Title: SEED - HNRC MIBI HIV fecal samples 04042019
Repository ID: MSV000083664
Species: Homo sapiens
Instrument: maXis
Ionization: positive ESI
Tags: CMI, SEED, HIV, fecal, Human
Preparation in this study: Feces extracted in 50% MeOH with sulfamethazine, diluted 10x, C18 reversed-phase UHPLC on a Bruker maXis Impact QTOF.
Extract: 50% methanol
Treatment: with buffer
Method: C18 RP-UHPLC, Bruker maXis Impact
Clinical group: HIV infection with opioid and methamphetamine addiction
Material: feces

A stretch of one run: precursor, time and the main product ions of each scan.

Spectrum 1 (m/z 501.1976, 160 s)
m/z = 70.0645; 128.9508; 129.1028; 136.0768; 147.0448; 171.1124; 237.0387; 243.1187; 261.1320; 263.0563; 281.0666; 287.1477; 305.1581; 307.0837; 308.0868; 325.0966; 326.1025; 331.1791; 349.1819; 351.1095; 369.1188; 370.1295; 393.2120; 394.2157; 395.1387; 413.1522; 457.1696; 501.1972
I(rel) = 22; 23; 60; 35; 22; 24; 24; 27; 94; 39; 57; 36; 52; 193; 36; 122; 41; 54; 57; 69; 73; 24; 462; 85; 68; 56; 30; 1000

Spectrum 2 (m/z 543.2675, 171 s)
m/z = 70.0653; 110.0713; 171.1494; 195.0878; 237.1357; 279.1336; 280.1370; 306.1189; 318.1933; 324.1299; 336.2031; 337.2075; 393.2266; 439.1575; 440.1598; 482.2007; 510.1928; 511.1959; 522.2693; 538.2271
I(rel) = 134; 277; 32; 94; 37; 1000; 198; 31; 39; 69; 174; 60; 35; 176; 42; 54; 128; 41; 51; 30

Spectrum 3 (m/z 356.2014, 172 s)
m/z = 70.0653; 86.0960; 103.0540; 110.0719; 112.0836; 115.0864; 120.0803; 121.0829; 129.1008; 150.0565; 155.1181; 169.1095; 176.1165; 177.1012; 178.1039; 195.0868; 197.1044; 199.1062; 211.1534; 223.1193; 241.1297; 242.1317; 257.1595; 258.1548
I(rel) = 44; 45; 43; 46; 59; 37; 1000; 88; 83; 32; 32; 31; 33; 314; 41; 48; 36; 38; 71; 36; 275; 34; 33; 75

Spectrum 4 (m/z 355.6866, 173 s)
m/z = 84.0459; 84.0817; 103.0551; 112.0869; 119.0799; 120.0810; 121.0843; 129.1024; 133.0353; 150.0575; 177.1018; 197.1019; 199.1133; 200.1347; 211.1539; 223.1189; 241.1297
I(rel) = 32; 40; 72; 33; 46; 1000; 133; 48; 34; 32; 222; 68; 35; 37; 53; 47; 188

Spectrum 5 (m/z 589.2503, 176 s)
m/z = 136.0737; 169.1352; 183.0724; 200.1409; 201.1257; 215.1032; 243.0746; 243.1130; 307.0838; 308.0887; 325.0925; 349.1832; 351.1113; 352.1170; 369.1198; 393.2117; 396.1364; 398.1387; 413.1439; 414.1467; 438.2476; 439.1624; 464.2605; 481.2654; 482.2730; 501.2007; 571.2451; 589.2511
I(rel) = 44; 27; 25; 22; 52; 24; 20; 21; 95; 28; 64; 83; 119; 35; 81; 49; 34; 24; 39; 24; 21; 41; 23; 271; 41; 25; 26; 1000

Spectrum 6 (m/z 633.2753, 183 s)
m/z = 129.1030; 233.1455; 307.0833; 325.0950; 351.1155; 369.1169; 375.1919; 437.2292; 457.1639; 463.2482; 507.2823; 525.2906; 526.2944; 542.7647; 631.2796; 631.3229; 633.2766
I(rel) = 42; 40; 112; 68; 79; 65; 36; 36; 42; 36; 62; 110; 60; 51; 40; 65; 1000

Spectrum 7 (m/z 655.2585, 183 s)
m/z = 129.0998; 136.0747; 173.1282; 182.0833; 252.1382; 635.2721; 636.2755; 653.2927; 655.2575
I(rel) = 33; 25; 24; 26; 17; 56; 23; 16; 1000

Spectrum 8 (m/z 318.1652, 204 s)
m/z = 89.0595; 189.0436; 195.0889; 227.0761
I(rel) = 954; 918; 965; 1000

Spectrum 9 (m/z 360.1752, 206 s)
m/z = 84.0829; 86.0958; 99.0449; 120.0789; 287.1461; 305.1573; 360.1735
I(rel) = 280; 1000; 443; 363; 347; 363; 653

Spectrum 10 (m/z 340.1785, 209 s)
m/z = 86.0952; 89.0593; 120.0799; 133.0850; 134.0907; 136.0771; 164.0396; 177.1147; 193.0644; 233.0686; 337.6723; 338.1720; 340.1751
I(rel) = 348; 946; 403; 787; 348; 588; 448; 1000; 344; 828; 416; 561; 620

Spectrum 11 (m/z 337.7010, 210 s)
m/z = 89.0601; 133.0858; 145.0170; 177.1123; 189.0382; 218.0980; 233.0682; 277.0985; 315.1571
I(rel) = 1000; 635; 611; 503; 730; 898; 593; 695; 958

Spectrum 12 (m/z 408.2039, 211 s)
m/z = 84.0819; 85.0894; 106.0674; 108.0468; 108.0835; 114.0951; 120.0825; 125.1091; 126.0945; 126.1124; 129.0722; 140.0187; 146.0989; 150.0959; 156.0146; 157.0164; 158.0126; 174.1303; 176.1460; 200.1453; 216.1409; 217.1481; 234.1767; 239.0868; 241.1062; 251.1820; 390.1914; 391.1948
I(rel) = 155; 44; 61; 164; 63; 48; 153; 1000; 45; 81; 99; 198; 207; 68; 817; 108; 46; 91; 125; 53; 58; 54; 210; 57; 78; 50; 319; 102

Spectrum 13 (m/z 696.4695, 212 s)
m/z = 87.0480; 89.0637; 131.0762; 133.0918; 134.0949; 175.1039; 177.1200; 178.1231; 221.1487; 265.1770; 309.2043; 353.2328; 679.4424; 680.4434; 696.4680
I(rel) = 73; 569; 74; 1000; 73; 66; 477; 52; 108; 54; 33; 32; 210; 83; 150

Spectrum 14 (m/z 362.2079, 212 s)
m/z = 87.0499; 89.0636; 90.0673; 131.0762; 133.0917; 134.0954; 144.0820; 145.0252; 163.0334; 166.0979; 177.1198; 178.1241; 189.0546; 196.0929; 199.1020; 217.1152; 221.1486; 233.0812; 277.1088; 303.1532; 321.1308; 331.1876; 337.6859; 349.2010; 359.7007; 360.1991; 362.2072
I(rel) = 33; 536; 32; 32; 435; 37; 87; 51; 28; 28; 238; 26; 48; 24; 28; 25; 80; 48; 65; 22; 22; 33; 26; 22; 120; 52; 1000

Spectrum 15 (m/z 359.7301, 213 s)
m/z = 73.0315; 80.0584; 87.0478; 89.0638; 131.0756; 133.0914; 134.0939; 144.0832; 145.0237; 161.0706; 166.0960; 174.0813; 177.1194; 189.0519; 196.0957; 199.1031; 207.0634; 218.1098; 221.1481; 233.0809; 240.1219; 251.0927; 259.0945; 277.1084; 287.1625; 321.1349; 331.1871; 337.1877
I(rel) = 58; 64; 43; 1000; 55; 706; 65; 133; 88; 51; 39; 90; 407; 169; 66; 60; 55; 61; 99; 266; 52; 95; 45; 151; 49; 74; 40; 111

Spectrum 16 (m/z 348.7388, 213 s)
m/z = 70.0708; 73.0326; 80.0591; 84.0841; 87.0480; 89.0640; 102.0723; 124.0845; 129.1084; 133.0919; 177.1191; 199.1000
I(rel) = 40; 158; 72; 38; 100; 1000; 45; 67; 90; 470; 195; 32

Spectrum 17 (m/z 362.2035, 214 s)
m/z = 89.0624; 129.1054; 130.0691; 133.0900; 134.0958; 144.0827; 145.0210; 146.0619; 177.1183; 189.0481; 205.0984; 209.0655; 211.1250; 221.1451; 259.1608; 277.1045; 359.1969; 359.6951; 362.2021
I(rel) = 438; 88; 99; 379; 70; 118; 65; 60; 172; 54; 45; 47; 114; 47; 54; 66; 45; 56; 1000

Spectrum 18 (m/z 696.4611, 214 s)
m/z = 87.0467; 89.0625; 90.0648; 117.0941; 131.0736; 133.0900; 134.0934; 175.1026; 177.1180; 178.1197; 221.1473; 265.1736; 353.2294; 679.4301; 680.4348; 696.4626
I(rel) = 53; 522; 37; 33; 79; 1000; 70; 59; 363; 45; 52; 65; 36; 142; 62; 130

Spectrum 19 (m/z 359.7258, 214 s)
m/z = 86.0977; 89.0633; 129.1070; 130.0690; 133.0905; 144.0828; 159.0958; 161.0700; 177.1175; 188.0786; 189.0561; 196.0913; 211.1264; 219.0901; 228.1506; 233.0747; 249.1201; 259.0935; 302.1631; 326.2354
I(rel) = 339; 1000; 202; 451; 563; 424; 456; 257; 636; 411; 204; 247; 968; 190; 242; 307; 239; 194; 197; 292

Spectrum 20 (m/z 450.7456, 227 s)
m/z = 89.0596; 90.0634; 131.0698; 133.0856; 134.0881; 144.0768; 166.0898; 177.1116; 178.1155; 188.1053; 199.0938; 221.1388; 261.1305; 287.1474; 331.1708; 391.1948; 419.2233; 425.7220; 435.2181; 437.2338; 447.7361; 448.2365; 450.7450
I(rel) = 238; 18; 15; 256; 21; 71; 28; 157; 22; 12; 18; 47; 21; 16; 15; 15; 13; 11; 15; 15; 61; 31; 1000

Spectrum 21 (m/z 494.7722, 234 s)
m/z = 89.0592; 131.0693; 133.0852; 134.0887; 144.0766; 166.0897; 177.1118; 178.1169; 188.1041; 199.0959; 221.1384; 287.1463; 435.2193; 491.7601; 492.2648; 494.7717
I(rel) = 140; 15; 164; 16; 70; 37; 84; 11; 15; 13; 40; 11; 12; 33; 25; 1000

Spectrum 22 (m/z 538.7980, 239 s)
m/z = 89.0594; 133.0854; 134.0886; 144.0766; 166.0894; 177.1118; 178.1149; 188.1022; 221.1386; 535.7887; 536.2922; 538.7975
I(rel) = 107; 134; 13; 67; 33; 81; 10; 12; 24; 24; 10; 1000

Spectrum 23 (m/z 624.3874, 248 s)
m/z = 89.0616; 133.0892; 144.0800; 177.1163; 478.0006; 540.0193; 558.0315; 622.0439
I(rel) = 65; 92; 37; 57; 42; 118; 34; 1000

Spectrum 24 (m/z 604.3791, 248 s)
m/z = 73.0304; 80.0569; 86.0976; 87.0465; 89.0619; 102.0701; 111.0743; 122.0664; 124.0836; 129.1044; 131.0718; 133.0889; 134.0934; 146.0986; 155.1030; 175.0993; 177.1167; 178.1170; 199.1313; 221.1438; 316.1730
I(rel) = 82; 84; 31; 146; 835; 327; 46; 32; 361; 34; 32; 1000; 76; 107; 139; 59; 342; 37; 38; 91; 90

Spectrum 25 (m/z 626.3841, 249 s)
m/z = 73.0315; 87.0496; 89.0637; 102.0720; 124.0857; 133.0922; 134.0952; 144.0834; 146.1008; 155.1076; 166.0974; 177.1201; 188.1116; 210.1263; 221.1465; 381.1312; 540.0305; 541.0345; 559.0432; 622.0597; 623.0612; 623.3707; 624.0630; 626.3783
I(rel) = 18; 18; 163; 38; 42; 283; 16; 71; 18; 25; 51; 120; 14; 16; 34; 16; 21; 57; 20; 16; 450; 21; 111; 1000

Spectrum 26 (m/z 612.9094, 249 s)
m/z = 87.0485; 89.0639; 102.0715; 124.0864; 133.0922; 144.0840; 155.1062; 166.0977; 175.1036; 177.1202; 178.1246; 188.1154; 202.0968; 221.1503; 265.1766; 313.1651; 321.1758; 325.1719; 365.1657; 366.1674; 367.1734; 489.2474; 490.2520; 491.2545; 562.3334; 567.3143; 569.3371; 611.3455
I(rel) = 110; 792; 186; 134; 1000; 195; 63; 136; 55; 465; 111; 49; 96; 102; 87; 64; 78; 72; 738; 210; 67; 53; 166; 60; 50; 58; 59; 68

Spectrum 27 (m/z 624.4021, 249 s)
m/z = 89.0636; 133.0922; 478.0120; 540.0316; 558.0441; 622.0581
I(rel) = 45; 51; 44; 117; 36; 1000

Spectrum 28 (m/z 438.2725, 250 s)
m/z = 89.0636; 133.0919; 144.0836; 152.0674; 166.0972; 177.1210; 189.0538; 221.1482; 233.0830; 240.1224; 262.1390; 277.1076
I(rel) = 885; 1000; 391; 121; 168; 733; 158; 174; 316; 145; 113; 113

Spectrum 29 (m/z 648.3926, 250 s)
m/z = 87.0491; 89.0637; 90.0664; 133.0921; 134.0951; 144.0837; 166.0970; 177.1201; 178.1217; 188.1111; 210.1237; 221.1493; 232.1393; 265.1783; 331.1873; 349.1950; 523.2938; 613.3688; 645.3783; 645.8823; 646.3804; 648.3920
I(rel) = 5; 63; 7; 110; 9; 83; 49; 60; 11; 26; 13; 24; 7; 8; 5; 5; 5; 7; 21; 13; 7; 1000

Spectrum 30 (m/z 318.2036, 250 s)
m/z = 91.0577; 99.0224; 100.0794; 115.0590; 117.0744; 120.0857; 127.0552; 128.0595; 129.0745; 130.0768; 131.0905; 138.0431; 140.0581; 141.0613; 142.0534; 143.0908; 157.1073; 171.1011; 197.1000; 214.1271; 215.1295; 271.1547
I(rel) = 311; 55; 151; 39; 142; 39; 511; 43; 187; 33; 210; 45; 1000; 98; 52; 51; 153; 271; 149; 301; 47; 60

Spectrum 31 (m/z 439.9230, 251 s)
m/z = 73.0320; 80.0582; 89.0625; 90.0651; 102.0716; 124.0851; 133.0911; 134.0919; 144.0805; 166.0959; 177.1195; 221.1482; 243.1271; 375.2165; 437.2510; 437.9156; 438.2535; 439.9216
I(rel) = 141; 84; 1000; 76; 398; 237; 941; 77; 202; 172; 572; 125; 88; 131; 127; 181; 263; 502

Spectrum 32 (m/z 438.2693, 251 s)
m/z = 73.0317; 80.0578; 87.0471; 89.0632; 102.0713; 124.0858; 131.0739; 133.0911; 134.0970; 144.0821; 146.0980; 166.0963; 168.1154; 177.1179; 178.1237; 188.1095; 199.0976; 221.1479; 393.2267
I(rel) = 135; 101; 55; 705; 150; 148; 71; 1000; 49; 182; 51; 85; 59; 350; 49; 55; 53; 76; 81

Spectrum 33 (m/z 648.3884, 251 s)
m/z = 73.0310; 80.0580; 87.0468; 89.0634; 90.0658; 102.0716; 113.0647; 120.0859; 124.0849; 129.1055; 131.0765; 133.0910; 134.0940; 135.0961; 144.0824; 146.0996; 155.1049; 166.0963; 168.1135; 175.1041; 177.1192; 178.1244; 188.1093; 219.1313; 221.1465; 265.1740; 645.3784; 648.3882
I(rel) = 14; 52; 59; 277; 20; 132; 17; 13; 160; 13; 33; 427; 36; 19; 73; 56; 80; 77; 15; 34; 174; 16; 29; 16; 51; 18; 19; 1000

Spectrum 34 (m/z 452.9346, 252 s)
m/z = 89.0605; 124.0811; 133.0877; 144.0791; 166.0927; 174.0757; 177.1134; 188.1033; 221.1411; 233.0719; 277.0987; 437.2484
I(rel) = 1000; 89; 898; 452; 172; 124; 838; 121; 279; 275; 122; 100

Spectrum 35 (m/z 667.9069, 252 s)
m/z = 73.0301; 87.0463; 89.0609; 90.0636; 102.0684; 115.0782; 117.0915; 124.0804; 129.1058; 133.0878; 134.0914; 144.0788; 155.1018; 166.0935; 175.1008; 177.1156; 188.1049; 199.1275; 210.1186; 221.1410; 265.1681; 309.1904; 569.3148; 622.0348
I(rel) = 36; 32; 562; 40; 174; 35; 33; 94; 32; 1000; 57; 201; 87; 153; 52; 411; 97; 43; 39; 122; 53; 42; 38; 44

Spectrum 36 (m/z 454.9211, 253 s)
m/z = 73.0292; 80.0561; 87.0447; 89.0613; 90.0637; 102.0693; 124.0819; 133.0870; 134.0912; 144.0791; 146.0951; 155.0998; 166.0925; 177.1145; 221.1430; 305.1616; 349.1863; 375.2040; 393.2096; 437.2366; 454.9188
I(rel) = 115; 94; 109; 1000; 64; 320; 278; 904; 156; 70; 59; 78; 61; 367; 56; 61; 81; 52; 85; 69; 252

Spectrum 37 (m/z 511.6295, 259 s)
m/z = 89.0598; 102.0674; 133.0852; 144.0750; 166.0903; 177.1133; 178.1165; 188.1038; 393.2045; 437.2317
I(rel) = 826; 211; 1000; 414; 460; 550; 141; 138; 152; 118

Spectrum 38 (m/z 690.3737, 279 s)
m/z = 163.0734; 219.0814; 478.1408; 690.3760
I(rel) = 91; 77; 163; 1000

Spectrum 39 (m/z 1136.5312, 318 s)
m/z = 392.2004; 418.1805; 464.2151; 465.2267; 466.2349; 589.3027; 590.3041; 888.3784; 889.3864; 890.4095; 980.5302; 981.4952; 1011.4518; 1012.4619; 1013.4564; 1014.4573; 1136.5388
I(rel) = 34; 32; 63; 84; 53; 163; 61; 192; 114; 50; 61; 64; 169; 133; 84; 29; 1000

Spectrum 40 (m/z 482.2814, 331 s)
m/z = 152.0712; 166.0811; 194.0826; 215.0856; 229.1322; 288.1495; 289.1544; 290.1609; 301.1595; 302.1567; 435.2549; 437.2643; 482.2817
I(rel) = 165; 106; 550; 159; 151; 147; 692; 299; 455; 163; 187; 172; 1000

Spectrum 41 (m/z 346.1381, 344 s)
m/z = 136.9220; 138.9193; 154.9319; 172.9432; 305.1111; 323.1204
I(rel) = 1000; 71; 332; 176; 106; 41

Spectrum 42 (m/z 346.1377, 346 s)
m/z = 136.9216; 138.9173; 154.9328; 172.9433; 225.1538; 243.1647; 305.1111; 323.1202; 341.1302
I(rel) = 1000; 68; 383; 74; 45; 45; 104; 39; 33

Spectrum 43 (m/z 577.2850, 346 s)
m/z = 133.0854; 142.9388; 147.0806; 311.1277; 312.1321; 313.1272
I(rel) = 48; 207; 32; 1000; 152; 46

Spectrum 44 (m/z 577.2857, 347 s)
m/z = 142.9391; 259.2053; 311.1278; 312.1326; 313.1261
I(rel) = 222; 32; 1000; 140; 62

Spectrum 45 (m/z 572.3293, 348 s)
m/z = 89.0618; 120.9571; 122.9558; 133.0874; 136.9221; 142.9386; 147.0814; 177.1101; 221.1388; 259.2050; 289.1456; 290.1491; 291.1424; 311.1295; 437.2431; 522.3165; 522.8106; 525.2896
I(rel) = 53; 679; 40; 128; 32; 311; 50; 50; 33; 85; 856; 171; 31; 1000; 31; 134; 59; 49

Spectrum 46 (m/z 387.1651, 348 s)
m/z = 136.9220; 138.9188; 154.9333; 156.9283; 172.9448; 192.8764; 225.1551; 243.1657; 272.8364; 305.1124; 323.1234; 341.1324
I(rel) = 1000; 40; 511; 31; 118; 41; 38; 32; 33; 191; 141; 112

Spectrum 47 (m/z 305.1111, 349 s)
m/z = 88.0766; 120.9323; 136.9222; 138.9175; 154.9333; 156.9304; 172.9437; 190.9558; 243.1595; 302.3067; 303.3125
I(rel) = 52; 43; 1000; 62; 391; 32; 169; 47; 68; 85; 116

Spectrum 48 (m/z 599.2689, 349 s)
m/z = 142.9393; 311.1290; 312.1311; 313.1245; 599.2662
I(rel) = 177; 1000; 163; 136; 42

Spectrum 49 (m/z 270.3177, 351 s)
m/z = 158.1892; 186.2231; 187.2234; 270.3183
I(rel) = 75; 1000; 106; 989

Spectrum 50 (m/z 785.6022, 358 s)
m/z = 149.1343; 161.1348; 195.1438; 207.1414; 215.1838; 221.1552; 229.1967; 243.2135; 311.1280; 337.2550; 339.2737; 340.2715; 355.2697; 356.2725; 357.2838; 358.2863; 373.2738; 375.2957; 742.4612
I(rel) = 32; 39; 36; 34; 58; 39; 56; 41; 65; 87; 118; 34; 187; 43; 1000; 265; 82; 34; 39

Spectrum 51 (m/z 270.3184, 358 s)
m/z = 102.1279; 184.2089; 186.2236; 187.2273; 270.3183
I(rel) = 33; 36; 263; 24; 1000
